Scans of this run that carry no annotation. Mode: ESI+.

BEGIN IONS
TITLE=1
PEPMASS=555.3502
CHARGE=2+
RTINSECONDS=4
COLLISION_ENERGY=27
77.9592 217
89.0590 903
133.0853 999
161.5337 218
173.4962 983
173.5057 546
177.1108 595
195.8023 248
229.5371 239
242.8999 205
265.0318 221
384.8620 216
404.8416 231
422.8214 249
566.9567 231
569.1765 237
656.5966 251
818.5406 222
END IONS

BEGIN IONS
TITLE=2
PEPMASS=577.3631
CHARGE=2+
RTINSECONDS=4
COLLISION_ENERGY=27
76.6708 214
76.6733 209
79.8785 234
89.0590 802
127.6470 217
133.0851 981
137.1193 198
149.8450 211
154.5879 205
173.5014 999
177.1111 598
199.1245 218
240.4967 266
382.4903 240
559.7910 240
611.2284 228
848.9929 248
902.1012 284
END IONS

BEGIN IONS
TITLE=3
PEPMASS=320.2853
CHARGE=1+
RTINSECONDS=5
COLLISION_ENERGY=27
85.1005 460
87.0606 274
94.9332 257
101.0590 999
103.0746 794
124.8399 285
172.8732 310
176.0309 314
END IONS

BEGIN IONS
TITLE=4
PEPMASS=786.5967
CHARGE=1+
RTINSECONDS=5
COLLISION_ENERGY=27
150.9237 40
184.0722 999
185.0761 57
357.2314 58
408.4546 57
499.0354 49
674.9634 47
END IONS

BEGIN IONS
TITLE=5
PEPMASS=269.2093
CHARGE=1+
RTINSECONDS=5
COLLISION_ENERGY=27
75.9160 271
81.0693 669
93.0692 550
95.0848 999
98.8847 311
109.1003 479
121.1006 497
132.9862 358
135.1161 325
149.1314 291
166.8802 331
215.1769 379
251.1987 610
END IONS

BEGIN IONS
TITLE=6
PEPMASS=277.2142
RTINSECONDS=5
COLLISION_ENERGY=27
93.0693 372
119.0850 320
121.1002 385
132.1453 295
148.8155 330
148.8253 552
148.8358 763
148.8449 999
148.8553 667
148.8654 367
189.9947 279
235.1861 317
END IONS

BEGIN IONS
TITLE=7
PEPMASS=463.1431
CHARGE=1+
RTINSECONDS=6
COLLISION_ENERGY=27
91.0569 144
149.0439 98
150.0432 37
167.0543 98
168.0538 35
223.0619 22
225.0412 37
226.0415 26
341.0155 74
342.0155 212
343.9947 34
359.0258 410
360.0262 999
430.0863 224
END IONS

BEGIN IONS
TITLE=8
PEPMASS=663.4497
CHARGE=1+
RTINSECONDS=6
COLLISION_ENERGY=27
108.9297 22
208.1663 21
302.8913 22
383.1376 25
393.8888 23
405.0316 27
405.0706 24
405.1035 26
439.1993 196
495.2624 999
495.3043 36
551.2755 42
551.3246 686
551.3652 24
594.8727 23
607.3872 270
663.4488 35
END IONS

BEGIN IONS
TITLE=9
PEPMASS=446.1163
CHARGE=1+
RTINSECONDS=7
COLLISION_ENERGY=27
91.0569 262
92.0564 56
133.0849 50
148.8389 105
148.8496 107
148.8580 59
149.0437 180
167.0542 219
168.0539 74
225.0415 97
226.0412 76
325.9856 71
341.0159 82
342.0166 145
342.9958 45
343.9948 110
359.0261 322
360.0262 999
END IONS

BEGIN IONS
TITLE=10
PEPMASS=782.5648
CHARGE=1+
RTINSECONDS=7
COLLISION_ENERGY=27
86.0331 24
86.0958 26
184.0720 999
198.7800 28
262.0012 22
329.6660 23
451.4009 23
592.2582 27
END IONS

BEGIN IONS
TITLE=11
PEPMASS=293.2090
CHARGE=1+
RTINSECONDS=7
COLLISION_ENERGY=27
89.9248 24
95.0850 40
101.0590 71
149.0223 82
156.9473 32
210.8882 27
293.2090 999
END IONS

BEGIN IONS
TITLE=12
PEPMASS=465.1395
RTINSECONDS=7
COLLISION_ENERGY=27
91.0568 180
149.0437 78
167.0545 97
173.1680 57
174.0565 52
176.8179 60
202.0398 60
310.8834 72
323.9519 59
328.8318 116
343.0123 132
344.0138 187
360.0259 260
361.0229 478
362.0237 999
422.7603 58
432.0847 214
458.7357 61
END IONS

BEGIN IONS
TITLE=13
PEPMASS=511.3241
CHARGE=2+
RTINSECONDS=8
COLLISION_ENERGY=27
89.0592 818
101.0489 103
102.0670 129
120.9146 104
130.2009 127
133.0852 999
173.5000 570
176.8637 100
177.1116 284
184.9139 142
199.1239 156
221.1374 215
222.3027 106
250.6456 121
END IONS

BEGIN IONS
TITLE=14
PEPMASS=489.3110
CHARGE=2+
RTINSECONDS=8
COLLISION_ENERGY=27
80.9474 172
87.0436 169
89.0593 718
90.9761 174
102.0669 192
122.3287 143
133.0851 999
158.9630 523
165.1976 140
173.4951 397
173.5044 584
177.1104 253
216.9217 881
226.9496 808
263.5819 144
299.6975 168
454.3567 151
676.0187 152
END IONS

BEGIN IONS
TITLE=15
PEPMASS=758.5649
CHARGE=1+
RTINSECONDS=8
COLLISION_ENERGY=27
83.9534 37
104.8565 38
120.0951 37
135.1119 36
138.9655 37
184.0721 999
201.0713 39
304.3623 39
382.2049 39
424.9631 39
END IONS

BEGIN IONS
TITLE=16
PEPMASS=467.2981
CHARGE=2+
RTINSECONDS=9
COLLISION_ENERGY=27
82.5288 115
86.6693 111
89.0593 677
102.0669 198
106.7212 115
133.0853 999
142.4579 115
148.8259 136
148.8353 208
148.8449 258
148.8539 176
148.8650 204
173.5020 435
175.7353 118
177.1109 293
352.2224 126
397.9731 119
406.9221 118
END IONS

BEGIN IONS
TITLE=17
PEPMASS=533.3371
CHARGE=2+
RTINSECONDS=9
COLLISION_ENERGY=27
78.6666 170
82.6864 167
89.0593 739
133.0852 999
139.0218 169
160.0675 175
173.4975 464
177.1106 626
199.1229 192
214.8032 154
261.9724 170
264.7845 166
273.6561 173
276.3563 165
328.8314 184
370.4771 196
396.8192 238
968.0237 162
END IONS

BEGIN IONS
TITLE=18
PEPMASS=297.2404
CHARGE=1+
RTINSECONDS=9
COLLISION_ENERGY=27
79.0863 301
81.0693 999
82.0670 258
87.9521 335
93.0693 396
95.0849 890
99.0798 354
107.0849 504
109.1006 485
121.1003 509
123.0792 337
135.1158 441
146.1547 377
183.1363 582
197.8533 365
END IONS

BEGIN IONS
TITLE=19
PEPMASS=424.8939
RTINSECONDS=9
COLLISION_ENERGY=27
90.9762 448
92.1002 43
95.9428 48
100.9088 47
144.0430 54
220.9329 999
288.9204 190
355.7596 50
END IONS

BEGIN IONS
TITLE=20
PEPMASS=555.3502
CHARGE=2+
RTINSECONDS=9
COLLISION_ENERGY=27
83.0719 235
86.5415 242
89.0591 859
118.7250 232
133.0851 999
147.1474 230
173.4960 836
173.5055 531
177.1111 597
189.6833 227
259.6923 223
312.3513 245
406.0472 239
406.1422 307
411.2260 220
460.3350 225
498.8149 261
795.2549 270
END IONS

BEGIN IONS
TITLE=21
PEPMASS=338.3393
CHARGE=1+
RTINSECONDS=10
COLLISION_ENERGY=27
81.0693 999
95.0851 863
114.0904 835
145.8881 551
147.9278 615
157.1344 573
194.7753 611
248.8237 535
338.3382 983
END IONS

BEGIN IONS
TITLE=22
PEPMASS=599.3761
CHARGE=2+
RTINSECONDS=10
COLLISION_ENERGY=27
89.0591 907
103.1485 330
133.0849 848
148.8161 343
148.8256 471
148.8356 449
148.8464 666
148.8553 439
173.5014 999
184.3273 329
267.4587 344
314.5692 396
366.2409 332
382.1500 345
484.0513 344
682.2706 334
832.6334 333
1123.4143 395
END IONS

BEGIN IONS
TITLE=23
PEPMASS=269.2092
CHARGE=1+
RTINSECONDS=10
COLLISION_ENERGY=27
81.0692 999
83.0848 373
87.9424 381
93.0694 835
95.0851 745
107.0849 473
109.1005 585
121.1003 622
135.1157 668
165.0700 364
207.0028 402
END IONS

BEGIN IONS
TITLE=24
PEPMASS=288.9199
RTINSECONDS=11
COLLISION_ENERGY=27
76.6668 21
90.9761 999
106.5778 28
111.7801 27
129.8970 22
143.2676 25
173.5002 186
220.9327 52
END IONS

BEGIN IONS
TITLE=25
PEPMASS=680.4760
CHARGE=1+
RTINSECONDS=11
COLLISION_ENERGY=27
89.0107 24
91.0267 21
191.0145 26
254.2634 26
261.7889 23
370.8798 23
439.2012 36
495.2625 699
551.3248 999
607.3864 777
663.4493 247
END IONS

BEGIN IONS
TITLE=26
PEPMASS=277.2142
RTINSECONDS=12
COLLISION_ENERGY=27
81.0692 530
95.8795 333
148.8222 448
148.8322 622
148.8413 999
148.8521 772
200.1773 315
277.2139 548
END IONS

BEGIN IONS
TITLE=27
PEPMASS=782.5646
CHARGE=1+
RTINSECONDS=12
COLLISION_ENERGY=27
86.0959 39
118.8690 24
123.0506 23
168.0095 26
184.0721 999
289.2643 25
389.4227 27
407.7125 22
425.2300 27
511.8674 25
581.2545 28
END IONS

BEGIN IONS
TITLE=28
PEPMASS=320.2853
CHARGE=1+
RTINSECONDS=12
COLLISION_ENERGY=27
85.1006 610
96.1048 414
101.0590 999
103.0745 765
104.0780 825
104.9142 483
220.2285 418
END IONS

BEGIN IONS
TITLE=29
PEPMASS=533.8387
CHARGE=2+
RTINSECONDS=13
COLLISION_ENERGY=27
89.0592 781
109.8670 210
125.9510 180
132.9284 190
133.0851 999
141.7555 177
148.8288 171
148.8385 363
148.8482 504
148.8568 281
156.5876 175
173.5032 487
177.1107 414
221.1365 281
291.5456 198
318.9649 175
332.0489 187
470.8219 176
END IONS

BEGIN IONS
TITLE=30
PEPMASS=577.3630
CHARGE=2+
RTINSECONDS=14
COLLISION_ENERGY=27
77.1665 149
89.0592 522
98.3853 145
114.9432 144
129.2489 145
133.0851 414
134.4155 163
164.2534 152
173.4993 999
177.1112 265
192.5947 184
210.1800 149
440.1743 184
456.9824 181
627.6880 141
660.1447 165
691.9386 161
1013.8079 204
END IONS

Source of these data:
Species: Helicoverpa armigera
Mass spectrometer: Thermo Fusion Tribrid Orbitrap
Time: mid response (12-24 h)
Method: positive mode
Treatment: artificial diet (control)
Material: whole larvae
Medium: artificial diet
Sample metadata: chromatography: Reversed phase; ACQUITY UPLC HSS T3 (100 x 2.1mm,1.8um)
Data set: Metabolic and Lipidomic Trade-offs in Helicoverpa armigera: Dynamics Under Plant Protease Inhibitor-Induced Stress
